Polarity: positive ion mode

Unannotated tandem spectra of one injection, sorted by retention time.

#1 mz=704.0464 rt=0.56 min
227.0811	7
246.9166	10
309.1642	9
311.0455	9
398.7967	6
408.0028	11
455.9905	8
471.4932	7
476.9124	6
560.9911	7
644.0092	100
644.0883	6
645.0180	26
651.9781	6

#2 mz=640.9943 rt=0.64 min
221.0382	31
222.2001	29
225.9469	34
282.9544	28
315.1639	29
389.3154	69
399.2081	33
530.9820	33
538.8678	32
546.2482	36
562.0087	26
602.0252	29
622.0305	27
640.9965	100

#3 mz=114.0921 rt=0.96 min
90.9454	5
114.0905	100

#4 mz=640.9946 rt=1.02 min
214.9537	65
267.9407	57
282.0735	73
302.8549	70
304.9838	57
363.9661	57
406.9110	68
426.0234	97
431.9311	70
456.9980	81
516.9915	100
518.0095	100
553.0046	62
555.0509	84

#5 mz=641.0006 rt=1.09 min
135.0045	24
269.9327	24
276.8596	30
304.9914	37
313.0247	32
357.3424	32
386.7717	25
398.9931	25
422.8633	41
517.9911	38
579.9417	27
602.0238	100
603.0253	51
624.6932	25

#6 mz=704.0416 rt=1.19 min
243.0287	5
283.0240	5
324.8750	5
396.8625	5
407.0118	6
430.8861	5
431.4847	5
463.0330	5
475.9982	5
532.0721	5
547.4702	6
643.8890	8
644.0120	100
645.0048	15

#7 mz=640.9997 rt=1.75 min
268.9221	25
271.0179	24
341.2651	30
395.0019	29
422.3159	32
442.0825	32
473.9305	27
517.9968	36
564.9363	35
583.1744	25
597.9579	29
601.9865	26
602.0223	52
641.0021	100

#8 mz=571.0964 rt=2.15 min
154.9408	3
293.0144	15
294.0191	5
295.0129	3
296.1522	2
301.0727	100
302.0739	18
303.0656	4
335.0508	2
349.9229	2
404.9833	3
437.0315	2
440.1580	2
538.9622	2

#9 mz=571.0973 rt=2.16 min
279.0888	3
291.1542	2
293.0130	20
294.0077	3
295.0099	3
300.2105	1
301.0729	100
302.0738	16
303.0072	2
303.0685	6
303.1646	2
320.0971	2
338.8425	2
462.0077	2

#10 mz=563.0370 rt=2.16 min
124.0841	5
156.0196	5
186.0288	4
271.0482	5
289.1113	5
293.0161	100
294.0172	17
295.0032	14
311.0284	6
311.0580	6
344.9960	11
387.0660	5
422.0659	5
535.9688	5

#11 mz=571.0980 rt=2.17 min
279.0927	1
291.1654	3
293.0133	16
295.0171	2
295.1187	1
301.0722	100
302.0745	22
303.0740	6
305.1324	1
345.0042	2
354.9393	1
409.4504	1
448.4913	1
457.0205	1

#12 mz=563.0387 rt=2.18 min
124.0872	4
183.1197	4
279.0945	5
283.1007	3
293.0150	100
294.0172	10
295.0100	7
311.0205	11
327.9983	4
344.9963	5
363.0060	4
412.0324	3
456.5100	4
517.0670	3

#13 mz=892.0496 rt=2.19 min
125.9888	4
156.0108	19
271.0332	53
272.0364	15
273.0247	6
301.0772	5
351.9602	5
393.9654	7
477.9865	6
540.0089	9
558.0193	6
621.0988	4
622.0291	100
623.0294	22

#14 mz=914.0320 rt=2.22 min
293.0151	100
294.0203	17
295.0096	9
467.8797	6
505.7274	8
543.8818	6
569.4360	6
578.0573	7
608.3913	10
619.4384	7
620.2526	7
724.2378	8
768.8135	6
837.1763	7

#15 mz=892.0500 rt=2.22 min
156.0092	27
245.9347	7
271.0287	40
272.0347	10
273.0302	10
393.9759	8
405.0602	6
456.0037	5
578.4930	6
622.0311	100
622.1760	5
623.0441	17
624.0392	6
646.4773	6

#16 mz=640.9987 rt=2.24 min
177.0973	59
204.9702	38
246.9856	58
263.9846	35
346.9099	39
351.9250	36
409.9429	35
413.0750	36
458.1827	38
498.4422	38
520.3676	44
602.0153	44
605.0615	36
640.9999	100

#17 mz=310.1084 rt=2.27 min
145.0124	10
152.0803	7
175.1443	6
181.0891	7
203.0396	7
210.0614	14
210.0899	12
236.0912	7
238.0846	17
250.9467	7
266.0055	8
275.0714	7
282.0712	9
310.1079	100

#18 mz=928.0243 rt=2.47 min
305.1855	10
306.9510	8
307.0001	100
307.0400	10
308.0013	14
308.0184	15
309.0010	43
358.9967	8
605.5994	8
624.9980	15
626.9904	8
635.9590	8
644.0135	31
695.0248	8

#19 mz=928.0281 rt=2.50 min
302.9121	9
307.0025	100
308.0000	22
308.9980	53
309.9901	12
520.8380	11
532.9702	13
600.1341	17
625.9954	10
627.0084	12
644.0052	20
645.0296	10
676.4332	9
801.2258	9

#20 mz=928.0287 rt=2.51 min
141.0919	11
189.0538	10
193.1343	11
307.0023	100
308.0011	26
309.0036	42
309.9982	10
341.9900	9
472.3664	10
581.2595	11
586.9504	17
630.3850	10
644.0207	21
774.9255	18

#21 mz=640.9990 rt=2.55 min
190.9960	60
282.0167	69
289.9200	60
308.8046	44
376.1563	48
455.4322	50
457.1429	45
486.5581	55
559.9819	52
582.0366	81
602.0154	100
624.9750	53
632.9530	45
641.0062	85

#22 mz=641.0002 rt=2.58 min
135.0048	41
202.9393	29
238.0116	34
329.1154	38
331.8888	31
346.0512	41
375.1820	29
414.9426	38
425.0493	32
492.7445	40
506.2835	31
519.0541	30
561.2742	44
602.0148	100

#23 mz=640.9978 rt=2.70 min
132.9330	40
180.9568	26
261.0187	26
274.9924	23
368.9852	26
413.0017	39
450.9594	31
491.0082	28
521.0654	29
529.5671	30
543.9608	26
602.0119	33
607.0793	34
641.0027	100

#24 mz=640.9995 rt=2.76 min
283.9808	25
329.8264	27
347.1289	33
386.1155	39
429.8619	31
456.9883	25
463.4289	36
477.9921	39
545.9543	52
555.2933	26
567.5353	38
602.0258	41
622.0250	71
640.9971	100

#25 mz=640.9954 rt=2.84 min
168.1909	38
206.9515	56
214.0040	39
270.9955	39
272.9347	43
327.9960	49
350.9546	89
381.4120	49
443.9789	51
459.4482	46
525.4777	39
574.0756	39
602.0208	100
622.0352	77

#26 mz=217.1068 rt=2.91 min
100.9916	7
111.0473	9
127.0370	6
128.9820	6
129.1275	9
133.9262	7
146.9934	8
150.9812	5
176.0787	9
182.9985	7
183.0135	7
193.0077	15
211.9501	9
217.1052	100

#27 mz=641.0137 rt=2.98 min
225.9244	21
287.0221	21
375.1021	20
393.9795	24
415.1304	28
427.2657	20
434.1068	28
437.7159	23
451.9228	20
506.0055	23
519.9474	32
574.9904	20
577.4644	21
641.0085	100

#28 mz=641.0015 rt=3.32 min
250.0165	56
278.9928	60
384.9802	47
385.9591	47
392.9732	49
395.9609	46
407.0594	60
422.0606	93
471.9922	100
477.1346	46
495.0434	49
511.0454	77
602.0185	74
640.9929	75

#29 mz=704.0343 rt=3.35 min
83.0203	10
84.0820	5
171.0043	8
206.9932	5
268.0034	6
460.9338	6
491.7250	6
542.1308	5
542.7949	6
641.0048	8
644.0130	100
645.0030	19
646.0104	8
673.3297	6

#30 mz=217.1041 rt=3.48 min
100.9925	4
133.9697	7
144.9991	5
160.1404	5
169.0268	8
183.0175	11
190.0198	5
206.0930	8
211.0125	10
212.9833	11
217.1060	100

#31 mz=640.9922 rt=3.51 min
203.0365	74
212.9727	72
294.1529	77
348.4325	72
365.0225	77
372.4573	67
401.9646	79
486.9428	67
502.9912	67
514.0407	67
521.9863	72
537.9214	100
579.9113	72
602.0220	97

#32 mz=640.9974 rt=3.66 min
178.9767	69
232.9244	52
250.9587	58
267.0186	54
353.0735	62
379.9284	67
397.9802	62
445.8955	67
504.4494	62
504.9694	62
602.0260	56
621.9864	54
622.0381	88
641.0026	100

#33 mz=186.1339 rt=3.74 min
99.0664	8
101.0554	6
114.0587	10
127.0923	6
141.0561	10
146.1049	9
146.9597	7
163.0672	7
163.1141	100
164.1227	17
167.0749	8
175.0546	10
181.1258	15
183.0213	7

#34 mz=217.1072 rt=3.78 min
84.9455	8
84.9576	7
95.0171	13
110.9744	7
131.0014	9
146.9942	7
166.0141	7
167.0392	6
192.9727	7
193.0139	8
195.0035	8
206.0885	9
212.9413	8
217.1043	100

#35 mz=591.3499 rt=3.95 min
193.1010	15
196.9365	10
203.0872	12
233.1227	21
234.1324	11
259.1157	10
278.1907	100
279.1896	24
280.2036	9
314.9963	9
317.0181	11
346.0044	13
440.5088	9
538.0289	11

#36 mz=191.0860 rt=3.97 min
136.9946	7
138.0496	8
149.0926	5
162.9671	5
177.9805	7
191.0842	100

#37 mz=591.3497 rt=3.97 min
156.0896	5
180.0581	4
192.0913	4
231.9299	4
233.1323	10
247.0558	5
278.1904	100
279.1912	16
280.1971	5
365.0129	5
375.0264	5
473.4615	4
498.0329	5
570.0212	4

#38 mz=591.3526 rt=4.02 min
117.0691	12
213.0490	9
233.1284	9
264.0766	9
278.1886	100
279.1874	28
302.9253	8
396.0378	8
396.9824	11
402.9584	8
410.1531	9
419.0656	8
442.4246	10
465.4699	8

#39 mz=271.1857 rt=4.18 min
170.1001	9
181.1079	11
188.0614	9
193.1739	8
199.0348	9
207.0698	8
213.0864	11
229.8811	10
253.1990	9
254.1536	9
257.1278	10
257.9943	9
258.9863	9
271.1887	100

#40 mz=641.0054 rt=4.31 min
172.9536	46
181.0114	38
204.1051	35
244.9298	35
270.9222	39
319.0113	45
337.0180	42
414.2189	51
481.4716	82
512.0836	38
527.9559	35
558.8969	45
602.0342	37
641.0090	100

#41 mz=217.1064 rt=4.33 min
135.9269	6
153.0976	8
177.0003	5
181.1208	5
193.0032	23
211.0096	15
217.1033	100

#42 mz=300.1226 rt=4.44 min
141.0645	1
167.0744	2
184.1105	16
185.1154	3
212.1079	11
267.8546	1
268.0964	100
268.7703	1
269.1006	19
270.0995	3
272.0872	2
286.1077	5
287.1081	2
300.1193	2

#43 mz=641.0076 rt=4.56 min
225.0268	68
255.0972	56
280.9659	59
311.0037	73
359.0195	61
406.1663	61
436.9648	68
438.5061	78
461.4973	59
504.1252	78
514.9985	54
536.4772	63
621.0378	56
641.0062	100

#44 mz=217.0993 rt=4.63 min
133.9645	57
146.9976	40
151.9404	40
155.1081	44
157.0049	38
161.0927	41
162.9932	56
183.0195	38
186.0507	64
190.0059	56
193.0030	100
195.0191	37
212.0134	57
214.9125	33

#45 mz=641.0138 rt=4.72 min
241.0466	59
245.0779	51
281.9527	57
283.1465	57
284.1638	59
308.0274	65
347.9972	51
375.9412	59
482.0540	53
498.5337	78
535.2043	65
602.0256	84
603.0397	57
637.9102	100

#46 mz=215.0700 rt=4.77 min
84.9631	30
102.9955	35
165.0074	24
184.1083	69
189.1125	19
192.9945	19
197.1261	23
204.0660	41
204.0966	23
206.0774	19
209.2651	28
212.1035	63
215.0694	100

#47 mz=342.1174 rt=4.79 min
185.1210	5
212.1065	14
258.0820	9
268.0963	69
269.0973	11
270.0996	6
276.0901	5
294.0989	9
298.0664	14
314.0859	14
316.0857	13
328.1053	17
333.1126	50
342.1169	100

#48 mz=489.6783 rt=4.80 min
184.1118	4
212.1059	5
258.0803	5
268.0966	36
269.0999	7
276.0911	7
314.0863	8
316.0852	6
319.0973	6
328.1010	21
333.1126	19
342.1176	49
343.1184	5
489.6780	100

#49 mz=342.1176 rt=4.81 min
184.1142	23
212.1075	18
258.0804	16
268.0980	53
269.0957	9
276.0894	11
298.0779	9
314.0895	22
316.0878	13
317.0828	7
328.1016	20
333.1108	14
334.1288	6
342.1172	100

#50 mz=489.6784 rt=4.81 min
212.1060	5
258.0789	6
268.0966	34
269.1001	6
276.0908	7
298.0760	6
314.0867	9
316.0867	6
319.0984	5
328.1021	19
333.1132	20
342.1177	50
343.1190	5
489.6778	100

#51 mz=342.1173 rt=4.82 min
184.1134	12
240.0705	13
268.0973	93
269.1022	17
276.0870	11
286.1085	8
292.0841	8
294.0987	8
314.0865	35
328.1026	26
333.1144	34
333.3368	13
334.1067	12
342.1161	100

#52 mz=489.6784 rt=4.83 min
184.1131	4
258.0793	4
268.0959	24
269.0996	5
276.0905	5
298.0750	3
314.0856	5
316.0852	4
319.0967	4
328.1022	15
333.1125	15
342.1176	34
343.1216	4
489.6781	100

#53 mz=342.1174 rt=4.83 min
212.1048	25
213.1130	9
268.0962	100
276.0855	14
298.0820	13
299.0716	8
305.0897	6
314.0891	14
316.0784	13
319.1012	18
328.0994	27
333.1126	48
334.1154	11
342.1209	87

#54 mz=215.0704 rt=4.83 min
103.0056	12
113.9628	8
146.9736	6
154.0638	12
156.0849	9
181.0298	8
181.0926	14
184.1103	60
192.0637	9
197.1360	9
204.0661	38
206.7837	8
212.1048	31
215.0691	100

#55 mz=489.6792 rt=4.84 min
184.1125	3
212.1068	3
258.0792	4
268.0966	22
269.1011	4
276.0897	4
314.0863	4
316.0845	3
319.0977	5
328.1016	12
333.1128	15
342.1171	33
343.1198	4
489.6782	100

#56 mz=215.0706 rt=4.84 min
97.9909	9
131.9798	11
154.0634	8
156.0813	7
184.1061	18
193.1068	8
195.0709	9
197.1509	11
200.0298	7
204.0664	35
205.0645	7
206.0699	14
212.1062	49
215.0723	100

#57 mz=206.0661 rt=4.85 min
103.0040	8
121.0164	9
127.0364	7
139.0285	8
156.0829	11
168.0808	8
182.9990	8
183.0969	8
185.1179	16
186.0226	7
190.0499	33
193.0954	8
195.0614	25
204.0651	100

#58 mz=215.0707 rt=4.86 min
121.0177	5
131.9319	6
147.0676	4
152.0620	4
184.1111	28
190.0492	7
191.0088	6
203.7668	4
203.8206	5
204.0643	13
211.0141	7
212.1004	10
213.0729	8
215.0699	100

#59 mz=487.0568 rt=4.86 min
184.1115	17
212.1055	10
258.0801	16
268.0958	89
269.1023	14
276.0879	17
298.0733	10
314.0869	23
316.0858	20
328.1028	55
333.1139	53
336.1205	11
342.1167	100
487.0547	20

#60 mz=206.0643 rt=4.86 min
117.0550	28
127.0337	31
133.0995	25
182.0964	23
183.0171	24
183.0985	18
184.1047	76
184.9729	27
190.0485	23
191.0494	33
194.8174	28
197.0544	19
203.7650	30
204.0650	100

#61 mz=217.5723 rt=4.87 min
103.0105	3
121.0192	4
182.1069	3
184.1120	23
185.1151	6
190.0470	9
195.0658	7
197.0603	4
204.0644	44
206.0672	7
211.9785	3
212.1043	7
213.0692	7
215.0713	100

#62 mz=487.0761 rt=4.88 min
209.0715	21
262.0769	22
268.0967	100
276.0873	35
298.0837	26
319.1015	72
333.1127	57
334.0986	27
336.1224	38
342.1220	53
346.0927	26
388.1115	35
389.1260	30
390.1114	49

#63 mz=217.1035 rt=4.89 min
103.0057	21
121.0156	12
171.1489	16
176.0587	12
189.0376	11
190.0516	10
199.0149	12
203.7987	10
204.0645	47
206.0609	13
212.1089	41
213.0676	20
215.0681	92
217.1040	100

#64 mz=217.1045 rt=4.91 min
88.0672	9
147.9908	12
160.0848	8
174.9905	8
184.1143	12
190.0530	10
192.9949	8
193.0266	15
199.0483	12
204.0641	21
206.1783	11
212.1064	9
215.0738	57
217.1050	100

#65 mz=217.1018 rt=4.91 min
105.0315	16
121.0155	17
128.9476	16
148.0006	18
173.0636	19
186.1338	17
193.0084	15
199.0531	18
200.8801	16
203.8057	16
204.0659	62
206.0686	20
215.0667	27
217.1047	100

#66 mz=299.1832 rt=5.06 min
133.0667	5
154.9328	7
168.9797	11
184.1072	5
185.0989	7
193.0197	4
211.0814	9
242.1342	6
249.0655	6
254.1573	6
256.2613	5
277.0012	5
283.1740	5
299.1842	100

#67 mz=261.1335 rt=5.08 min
135.0029	6
145.0160	7
198.0129	6
205.0889	5
207.1767	11
224.0583	6
237.0265	7
261.1304	100

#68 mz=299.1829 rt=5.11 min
83.0876	6
143.9460	6
155.0976	6
165.0299	6
165.1317	5
168.9796	5
183.9613	7
195.0977	4
203.0000	8
203.9467	6
253.1750	11
275.0436	10
297.0709	4
299.1833	100

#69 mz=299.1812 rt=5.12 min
137.0917	7
220.9687	7
226.9614	7
231.0561	12
241.0246	7
241.1420	14
242.0311	8
249.0111	7
255.1653	8
258.0226	10
279.0420	8
283.0498	7
290.0319	7
299.1843	100

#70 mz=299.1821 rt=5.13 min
194.9432	6
219.1042	5
221.0738	5
247.0768	4
253.1721	7
258.2541	8
259.0123	5
259.1140	5
287.0423	4
297.1670	6
299.1831	100

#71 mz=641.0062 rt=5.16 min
123.0833	69
158.9021	100
181.0474	69
194.9792	89
288.1750	77
288.9900	66
318.9869	69
413.0025	66
481.0310	80
500.0009	66
557.9772	71
561.4984	74
621.0145	100
639.2928	69

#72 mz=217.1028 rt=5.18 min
76.9736	8
112.0769	6
134.9538	5
136.9212	8
160.9871	5
174.9997	10
181.0566	7
205.0921	10
210.9677	11
212.1131	6
217.1055	100

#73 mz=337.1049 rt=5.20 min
145.0531	3
179.0348	3
193.0205	3
238.9816	4
241.8246	3
250.9614	2
271.0509	3
288.9626	3
305.1423	4
308.0874	4
319.0947	3
335.1822	3
335.2198	6
337.1061	100

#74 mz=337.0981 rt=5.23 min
136.9366	40
139.0367	48
192.9822	75
205.0474	53
209.9056	48
218.9838	100
244.9759	45
256.0356	88
259.0477	65
286.1297	63
290.0298	40
291.0215	45
307.0639	63
335.1586	60

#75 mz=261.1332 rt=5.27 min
199.0206	7
221.0443	18
237.9692	9
261.1316	100

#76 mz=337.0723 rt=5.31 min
111.0793	92
123.1148	58
180.0770	58
185.0400	100
223.0953	67
229.0879	72
234.9863	53
271.1735	69
276.0346	81
279.0461	58
310.9934	69
322.8571	69
331.2175	53
335.2141	97

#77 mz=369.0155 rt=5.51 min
118.9797	40
223.0267	42
228.9245	43
262.9943	42
281.1689	43
294.9451	42
310.0089	42
311.9702	35
349.0136	100
349.2260	40
349.9994	42
358.0034	39
360.0129	39
367.2669	60

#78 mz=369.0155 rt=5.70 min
118.9986	94
183.9445	67
247.0874	73
261.0384	100
301.1265	73
304.0367	73
309.9677	73
327.9529	76
329.0895	70
340.0063	88
348.7767	82
348.9839	82
359.9948	82
367.2488	73

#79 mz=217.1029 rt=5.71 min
102.9693	5
133.0403	5
162.0286	6
182.1079	9
184.9411	6
191.0194	5
217.1038	100

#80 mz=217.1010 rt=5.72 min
149.0825	8
157.0121	7
158.0059	5
174.9632	8
178.9644	8
194.1073	6
198.0070	7
198.1162	5
212.0017	5
215.0819	7
217.1035	100

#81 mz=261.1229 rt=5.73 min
167.0255	100
227.1621	71
237.0300	79

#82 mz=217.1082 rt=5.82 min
84.9629	70
128.9874	90
140.0011	48
163.9977	66
169.9513	54
170.9686	40
171.8649	100
177.1330	52
183.0263	46

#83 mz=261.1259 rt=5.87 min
192.0516	62
221.0060	100
238.0637	51

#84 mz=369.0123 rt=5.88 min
141.1611	40
211.0967	42
272.9918	42
285.0952	40
290.9818	40
308.7073	46
310.3188	38
328.9952	46
329.0169	75
338.1121	40
348.7183	50
358.0074	50
360.2541	67
367.2638	100

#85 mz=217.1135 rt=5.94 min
83.0876	66
87.0398	45
137.9926	77
151.9387	52
162.0071	45
165.0084	82
167.0392	39
174.9896	80
182.0370	61
192.0233	100
193.0042	82
193.9902	48
195.0206	55
205.1090	73

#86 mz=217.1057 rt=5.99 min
92.9039	8
121.0164	7
142.1232	7
171.0081	8
175.0159	7
177.0043	11
193.0084	10
217.1062	100

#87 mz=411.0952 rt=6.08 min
174.8966	5
224.0339	6
232.9866	5
239.9607	5
290.9837	7
292.0073	5
297.0681	5
337.0979	5
341.9834	7
347.0025	5
355.9944	6
402.9940	9
409.3002	5
411.0948	100

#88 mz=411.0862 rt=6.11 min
142.1671	5
155.0081	6
207.0195	5
212.9203	6
233.0683	5
237.0235	10
297.2760	5
301.1424	7
323.0225	7
330.9130	5
335.0042	6
380.0247	5
406.0743	6
411.0906	100

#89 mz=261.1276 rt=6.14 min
115.0231	5
153.0118	7
157.1066	7
162.1267	7
196.9938	5
215.0381	6
243.0140	5
254.9943	4
261.1299	100

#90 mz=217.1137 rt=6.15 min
99.0477	100
120.9823	48
174.9572	64
176.9524	58
179.0018	58
211.0136	70

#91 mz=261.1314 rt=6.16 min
106.9419	5
130.9918	5
139.0416	7
186.0121	8
202.0431	10
207.0546	6
212.8960	7
219.0889	11
224.0364	12
240.0176	6
241.0247	8
252.0568	8
261.1295	100
